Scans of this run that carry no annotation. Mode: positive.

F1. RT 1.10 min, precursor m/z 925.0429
| m/e | Abund |
| ---: | ---: |
| 95.067 | 0.06 |
| 319.939 | 0.09 |
| 385.965 | 0.05 |
| 431.946 | 0.09 |
| 453.926 | 0.06 |
| 545.951 | 0.08 |
| 565.971 | 0.09 |
| 675.229 | 0.06 |
| 677.956 | 0.16 |
| 677.989 | 0.12 |
| 678.946 | 0.08 |
| 678.964 | 0.06 |
| 789.983 | 0.19 |
| 853.505 | 0.05 |
| 889.746 | 0.06 |
| 918.169 | 0.05 |
| 922.013 | 1.00 |
| 923.005 | 0.41 |

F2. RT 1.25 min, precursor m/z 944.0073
| m/e | Abund |
| ---: | ---: |
| 114.092 | 0.23 |
| 193.077 | 0.21 |
| 211.134 | 0.27 |
| 306.872 | 0.22 |
| 405.851 | 0.12 |
| 437.483 | 0.11 |
| 463.862 | 0.20 |
| 536.784 | 0.06 |
| 574.752 | 0.17 |
| 582.762 | 0.27 |
| 588.735 | 0.16 |
| 640.070 | 0.25 |
| 669.686 | 0.21 |
| 705.966 | 0.16 |
| 759.783 | 0.07 |
| 783.635 | 0.19 |
| 793.679 | 0.16 |
| 943.997 | 1.00 |

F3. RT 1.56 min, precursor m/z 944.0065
| m/e | Abund |
| ---: | ---: |
| 133.975 | 0.82 |
| 177.013 | 0.73 |
| 186.033 | 0.60 |
| 481.123 | 0.51 |
| 506.804 | 0.71 |
| 562.884 | 0.51 |
| 566.948 | 0.69 |
| 652.080 | 0.73 |
| 678.714 | 0.73 |
| 686.973 | 0.84 |
| 718.634 | 0.51 |
| 733.753 | 0.71 |
| 747.702 | 0.93 |
| 750.632 | 0.98 |
| 782.787 | 0.73 |
| 790.004 | 0.80 |
| 808.516 | 0.78 |
| 922.025 | 1.00 |

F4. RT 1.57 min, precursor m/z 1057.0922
| m/e | Abund |
| ---: | ---: |
| 136.070 | 0.38 |
| 300.073 | 0.37 |
| 329.237 | 0.51 |
| 537.961 | 0.35 |
| 589.822 | 0.27 |
| 651.170 | 0.42 |
| 655.627 | 0.25 |
| 751.598 | 0.38 |
| 880.987 | 0.22 |
| 897.981 | 0.38 |
| 929.032 | 0.32 |
| 931.461 | 0.23 |
| 943.990 | 1.00 |
| 944.939 | 0.34 |
| 944.991 | 0.80 |
| 949.730 | 0.36 |
| 995.924 | 0.25 |
| 1022.963 | 0.26 |

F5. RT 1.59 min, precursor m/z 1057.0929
| m/e | Abund |
| ---: | ---: |
| 133.977 | 0.42 |
| 135.055 | 0.45 |
| 136.073 | 0.53 |
| 334.983 | 0.33 |
| 504.870 | 0.31 |
| 556.739 | 0.24 |
| 568.204 | 0.09 |
| 643.715 | 0.49 |
| 668.846 | 0.27 |
| 669.469 | 0.11 |
| 753.727 | 0.27 |
| 794.558 | 0.16 |
| 838.955 | 0.26 |
| 943.997 | 1.00 |
| 944.968 | 0.43 |
| 1008.538 | 0.28 |

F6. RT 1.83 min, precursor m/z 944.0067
| m/e | Abund |
| ---: | ---: |
| 158.967 | 1.00 |
| 383.045 | 0.89 |
| 384.012 | 0.42 |
| 384.195 | 0.33 |
| 409.137 | 0.60 |
| 442.861 | 0.71 |
| 484.920 | 0.62 |
| 504.056 | 0.80 |
| 557.138 | 0.51 |
| 564.817 | 0.36 |
| 568.641 | 0.73 |
| 677.998 | 0.64 |
| 711.709 | 0.58 |
| 737.721 | 0.69 |
| 754.607 | 0.91 |
| 774.656 | 0.58 |
| 851.053 | 0.49 |
| 856.677 | 0.96 |

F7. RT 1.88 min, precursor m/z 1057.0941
| m/e | Abund |
| ---: | ---: |
| 132.986 | 0.40 |
| 136.072 | 0.65 |
| 140.062 | 0.18 |
| 289.904 | 0.18 |
| 465.119 | 0.17 |
| 514.806 | 0.26 |
| 622.727 | 0.14 |
| 628.721 | 0.33 |
| 750.677 | 0.20 |
| 843.690 | 0.36 |
| 886.579 | 0.27 |
| 943.790 | 0.25 |
| 944.001 | 1.00 |
| 944.971 | 0.21 |
| 963.013 | 0.27 |
| 1029.921 | 0.40 |
| 1039.992 | 0.21 |
| 1049.971 | 0.29 |

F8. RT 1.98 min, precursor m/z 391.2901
| m/e | Abund |
| ---: | ---: |
| 115.151 | 0.24 |
| 149.023 | 1.00 |
| 164.954 | 0.23 |
| 180.980 | 0.11 |
| 203.068 | 0.26 |
| 241.093 | 0.23 |
| 298.049 | 0.18 |

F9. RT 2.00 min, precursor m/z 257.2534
| m/e | Abund |
| ---: | ---: |
| 133.075 | 1.00 |
| 133.903 | 0.70 |
| 160.910 | 0.96 |
| 165.989 | 0.70 |
| 212.933 | 0.89 |
| 252.957 | 0.85 |

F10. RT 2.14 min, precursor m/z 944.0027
| m/e | Abund |
| ---: | ---: |
| 107.963 | 0.29 |
| 216.913 | 0.37 |
| 320.887 | 0.45 |
| 433.180 | 0.39 |
| 524.752 | 0.30 |
| 610.947 | 0.26 |
| 622.746 | 0.27 |
| 632.343 | 0.27 |
| 667.271 | 0.42 |
| 671.257 | 0.16 |
| 728.028 | 0.24 |
| 749.618 | 0.32 |
| 762.615 | 0.30 |
| 796.624 | 0.32 |
| 839.802 | 0.42 |
| 927.879 | 0.18 |
| 937.410 | 0.19 |
| 943.996 | 1.00 |

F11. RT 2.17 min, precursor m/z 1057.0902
| m/e | Abund |
| ---: | ---: |
| 79.938 | 0.36 |
| 115.849 | 0.33 |
| 134.997 | 0.28 |
| 136.073 | 1.00 |
| 137.091 | 0.36 |
| 353.358 | 0.14 |
| 374.971 | 0.27 |
| 685.721 | 0.31 |
| 726.633 | 0.17 |
| 734.811 | 0.21 |
| 766.177 | 0.25 |
| 767.676 | 0.19 |
| 852.738 | 0.18 |
| 864.466 | 0.19 |
| 943.988 | 0.79 |
| 944.989 | 0.16 |
| 945.030 | 0.65 |
| 946.084 | 0.17 |

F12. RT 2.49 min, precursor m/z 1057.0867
| m/e | Abund |
| ---: | ---: |
| 114.103 | 0.78 |
| 136.072 | 0.87 |
| 140.072 | 0.54 |
| 152.151 | 0.54 |
| 683.685 | 0.16 |
| 692.671 | 0.22 |
| 803.876 | 0.16 |
| 852.023 | 0.13 |
| 910.928 | 0.13 |
| 919.225 | 0.17 |
| 921.942 | 0.29 |
| 943.325 | 0.40 |
| 943.514 | 0.30 |
| 943.989 | 1.00 |
| 944.939 | 0.29 |
| 944.988 | 0.49 |
| 945.031 | 0.36 |
| 1037.964 | 0.27 |

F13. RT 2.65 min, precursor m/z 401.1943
| m/e | Abund |
| ---: | ---: |
| 199.098 | 0.08 |
| 210.068 | 0.07 |
| 225.112 | 0.08 |
| 252.105 | 0.12 |
| 253.107 | 0.12 |
| 259.097 | 0.06 |
| 271.040 | 0.09 |
| 280.097 | 0.18 |
| 281.107 | 0.17 |
| 282.110 | 0.08 |
| 286.079 | 0.07 |
| 296.075 | 0.06 |
| 297.083 | 0.15 |
| 298.081 | 0.06 |
| 313.078 | 0.29 |
| 314.084 | 1.00 |
| 315.081 | 0.14 |
| 316.087 | 0.12 |

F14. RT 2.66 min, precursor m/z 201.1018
| m/e | Abund |
| ---: | ---: |
| 121.128 | 0.40 |
| 126.031 | 0.45 |
| 138.969 | 0.50 |
| 140.050 | 0.42 |
| 146.024 | 0.36 |
| 152.063 | 0.82 |
| 153.070 | 0.39 |
| 154.078 | 0.37 |
| 155.056 | 0.36 |
| 156.084 | 0.39 |
| 157.085 | 0.35 |
| 164.069 | 0.45 |
| 165.080 | 0.39 |
| 169.070 | 0.69 |
| 171.039 | 0.38 |
| 172.033 | 0.38 |
| 182.074 | 1.00 |
| 197.041 | 0.42 |

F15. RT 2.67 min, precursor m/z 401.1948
| m/e | Abund |
| ---: | ---: |
| 61.060 | 0.06 |
| 153.060 | 0.06 |
| 215.053 | 0.06 |
| 224.108 | 0.07 |
| 224.852 | 0.06 |
| 225.112 | 0.08 |
| 252.102 | 0.19 |
| 253.105 | 0.15 |
| 264.103 | 0.13 |
| 267.243 | 0.06 |
| 271.039 | 0.08 |
| 280.095 | 0.07 |
| 281.100 | 0.16 |
| 297.083 | 0.15 |
| 313.079 | 0.16 |
| 314.085 | 1.00 |
| 315.085 | 0.43 |
| 316.080 | 0.10 |

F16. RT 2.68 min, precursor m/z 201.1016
| m/e | Abund |
| ---: | ---: |
| 128.059 | 0.31 |
| 131.053 | 0.38 |
| 136.035 | 0.33 |
| 139.054 | 0.28 |
| 151.065 | 0.28 |
| 152.065 | 0.60 |
| 153.069 | 0.83 |
| 168.055 | 0.32 |
| 171.021 | 0.31 |
| 172.030 | 0.27 |
| 173.037 | 0.28 |
| 176.061 | 0.30 |
| 179.095 | 0.27 |
| 181.065 | 0.68 |
| 182.071 | 1.00 |
| 183.080 | 0.32 |
| 185.040 | 0.28 |
| 197.044 | 0.28 |

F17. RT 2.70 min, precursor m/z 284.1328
| m/e | Abund |
| ---: | ---: |
| 133.098 | 0.13 |
| 136.942 | 0.13 |
| 178.078 | 0.21 |
| 179.090 | 0.17 |
| 180.086 | 0.24 |
| 185.119 | 0.11 |
| 189.069 | 0.21 |
| 195.085 | 0.16 |
| 206.076 | 0.19 |
| 207.047 | 0.13 |
| 207.081 | 1.00 |
| 208.102 | 0.12 |
| 217.058 | 0.15 |
| 226.901 | 0.14 |
| 234.071 | 0.12 |
| 235.071 | 0.48 |
| 236.087 | 0.11 |
| 253.084 | 0.20 |

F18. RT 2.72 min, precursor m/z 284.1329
| m/e | Abund |
| ---: | ---: |
| 115.006 | 0.07 |
| 165.071 | 0.09 |
| 178.079 | 0.43 |
| 179.061 | 0.07 |
| 179.085 | 0.40 |
| 180.092 | 0.13 |
| 189.070 | 0.51 |
| 190.076 | 0.16 |
| 195.080 | 0.09 |
| 203.985 | 0.08 |
| 206.076 | 0.13 |
| 207.080 | 1.00 |
| 208.084 | 0.15 |
| 217.063 | 0.07 |
| 235.078 | 0.26 |
| 236.076 | 0.17 |
| 253.083 | 0.11 |
| 254.087 | 0.10 |

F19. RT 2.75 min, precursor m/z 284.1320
| m/e | Abund |
| ---: | ---: |
| 165.070 | 0.07 |
| 168.051 | 0.05 |
| 178.078 | 0.29 |
| 179.085 | 0.42 |
| 180.090 | 0.05 |
| 189.070 | 0.19 |
| 195.079 | 0.04 |
| 205.065 | 0.04 |
| 206.076 | 0.07 |
| 207.081 | 1.00 |
| 208.082 | 0.12 |
| 209.087 | 0.04 |
| 217.065 | 0.06 |
| 218.072 | 0.05 |
| 235.076 | 0.49 |
| 236.078 | 0.08 |
| 253.084 | 0.19 |
| 254.091 | 0.04 |

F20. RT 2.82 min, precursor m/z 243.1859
| m/e | Abund |
| ---: | ---: |
| 53.049 | 0.51 |
| 91.883 | 0.46 |
| 100.032 | 0.52 |
| 101.022 | 0.41 |
| 102.069 | 0.38 |
| 102.091 | 1.00 |
| 102.139 | 0.08 |
| 108.079 | 0.41 |
| 113.956 | 0.37 |
| 113.962 | 0.35 |
| 114.955 | 0.34 |
| 123.114 | 0.55 |
| 128.118 | 0.46 |
| 186.084 | 0.32 |
| 186.128 | 0.30 |

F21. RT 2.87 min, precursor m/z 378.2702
| m/e | Abund |
| ---: | ---: |
| 119.082 | 0.15 |
| 124.114 | 0.23 |
| 137.056 | 0.16 |
| 144.997 | 0.15 |
| 160.055 | 0.14 |
| 162.147 | 0.14 |
| 183.123 | 0.22 |
| 200.256 | 0.18 |
| 201.096 | 0.17 |
| 201.997 | 0.15 |
| 209.122 | 0.20 |
| 221.140 | 0.17 |
| 222.132 | 0.14 |
| 329.223 | 0.17 |
| 346.242 | 0.15 |
| 351.083 | 0.21 |
| 360.257 | 1.00 |
| 361.257 | 0.30 |

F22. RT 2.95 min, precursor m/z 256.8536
| m/e | Abund |
| ---: | ---: |
| 74.012 | 0.27 |
| 95.098 | 0.23 |
| 99.055 | 0.17 |
| 100.050 | 0.19 |
| 101.022 | 0.16 |
| 101.068 | 0.30 |
| 102.096 | 0.51 |
| 105.968 | 0.18 |
| 108.099 | 0.21 |
| 123.120 | 0.33 |
| 145.042 | 0.38 |
| 157.015 | 0.20 |
| 161.977 | 0.18 |
| 168.917 | 0.21 |
| 198.115 | 0.23 |
| 202.108 | 1.00 |
| 207.815 | 0.19 |
| 234.949 | 0.17 |

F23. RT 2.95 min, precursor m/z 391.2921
| m/e | Abund |
| ---: | ---: |
| 116.113 | 0.42 |
| 121.029 | 0.55 |
| 149.022 | 1.00 |
| 166.153 | 0.53 |
| 185.173 | 0.36 |
| 191.912 | 0.38 |
| 195.953 | 0.42 |
| 198.043 | 0.56 |
| 202.109 | 0.57 |
| 208.964 | 0.39 |
| 252.970 | 0.44 |
| 257.900 | 0.27 |
| 283.085 | 0.43 |
| 309.801 | 0.33 |

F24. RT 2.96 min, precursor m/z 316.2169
| m/e | Abund |
| ---: | ---: |
| 99.125 | 0.22 |
| 102.051 | 0.20 |
| 102.090 | 1.00 |
| 102.111 | 0.20 |
| 115.039 | 0.26 |
| 123.117 | 0.41 |
| 128.109 | 0.35 |
| 135.078 | 0.19 |
| 154.016 | 0.19 |
| 160.000 | 0.23 |
| 161.079 | 0.20 |
| 166.995 | 0.26 |
| 178.079 | 0.23 |
| 188.052 | 0.32 |
| 197.114 | 0.20 |
| 202.101 | 0.23 |
| 260.056 | 0.21 |
| 274.030 | 0.29 |

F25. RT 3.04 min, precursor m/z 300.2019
| m/e | Abund |
| ---: | ---: |
| 99.045 | 0.43 |
| 100.048 | 0.22 |
| 115.036 | 0.21 |
| 116.108 | 0.55 |
| 122.865 | 0.21 |
| 123.118 | 0.40 |
| 128.075 | 0.21 |
| 135.048 | 0.21 |
| 143.094 | 0.39 |
| 145.050 | 1.00 |
| 159.061 | 0.30 |
| 184.172 | 0.20 |
| 202.106 | 0.90 |
| 206.069 | 0.31 |
| 207.079 | 0.40 |
| 226.107 | 0.23 |
| 227.134 | 0.21 |
| 245.155 | 0.28 |

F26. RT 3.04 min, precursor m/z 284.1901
| m/e | Abund |
| ---: | ---: |
| 61.979 | 0.20 |
| 76.102 | 0.16 |
| 91.911 | 0.16 |
| 100.082 | 0.21 |
| 123.118 | 0.56 |
| 126.054 | 0.31 |
| 142.050 | 0.16 |
| 143.098 | 0.19 |
| 144.076 | 0.24 |
| 145.048 | 0.51 |
| 198.881 | 0.20 |
| 202.109 | 1.00 |
| 203.091 | 0.16 |
| 205.127 | 0.21 |
| 207.081 | 0.17 |
| 235.105 | 0.17 |
| 245.171 | 0.16 |
| 245.863 | 0.18 |

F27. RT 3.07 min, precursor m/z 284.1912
| m/e | Abund |
| ---: | ---: |
| 70.066 | 0.37 |
| 101.024 | 0.24 |
| 102.085 | 0.24 |
| 117.899 | 0.25 |
| 123.119 | 0.24 |
| 137.061 | 0.25 |
| 143.088 | 0.29 |
| 143.105 | 0.26 |
| 145.048 | 0.54 |
| 162.071 | 0.24 |
| 189.072 | 0.32 |
| 191.157 | 0.25 |
| 198.929 | 0.23 |
| 202.107 | 1.00 |
| 209.131 | 0.31 |
| 227.134 | 0.28 |
| 228.132 | 0.53 |
| 245.146 | 0.23 |

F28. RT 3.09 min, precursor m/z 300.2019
| m/e | Abund |
| ---: | ---: |
| 102.092 | 0.38 |
| 140.147 | 0.17 |
| 145.047 | 0.64 |
| 157.100 | 0.16 |
| 170.928 | 0.20 |
| 178.077 | 0.26 |
| 179.086 | 0.25 |
| 189.069 | 0.24 |
| 202.028 | 0.18 |
| 202.109 | 0.25 |
| 206.076 | 0.41 |
| 207.080 | 1.00 |
| 208.085 | 0.26 |
| 223.091 | 0.16 |
| 224.091 | 0.17 |
| 235.075 | 0.28 |
| 249.091 | 0.17 |
| 267.092 | 0.25 |

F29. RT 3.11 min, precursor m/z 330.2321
| m/e | Abund |
| ---: | ---: |
| 115.039 | 0.16 |
| 115.857 | 0.21 |
| 116.108 | 1.00 |
| 117.107 | 0.15 |
| 121.104 | 0.12 |
| 123.116 | 0.33 |
| 142.122 | 0.30 |
| 178.924 | 0.20 |
| 234.259 | 0.09 |

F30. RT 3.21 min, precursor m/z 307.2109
| m/e | Abund |
| ---: | ---: |
| 93.885 | 0.31 |
| 102.087 | 0.28 |
| 116.109 | 1.00 |
| 123.118 | 0.19 |
| 126.053 | 0.25 |
| 129.036 | 0.45 |
| 134.914 | 0.16 |
| 145.049 | 0.53 |
| 145.117 | 0.33 |
| 146.051 | 0.31 |
| 159.070 | 0.38 |
| 183.075 | 0.22 |
| 200.859 | 0.23 |
| 202.102 | 0.24 |
| 203.108 | 0.36 |
| 216.119 | 0.27 |
| 242.139 | 0.39 |
| 249.145 | 0.28 |

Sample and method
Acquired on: maXis
Dose: 10 µM
Extract: methanol
Run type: standard
Dataset: NIH Pharmacologically Active Library
Accession: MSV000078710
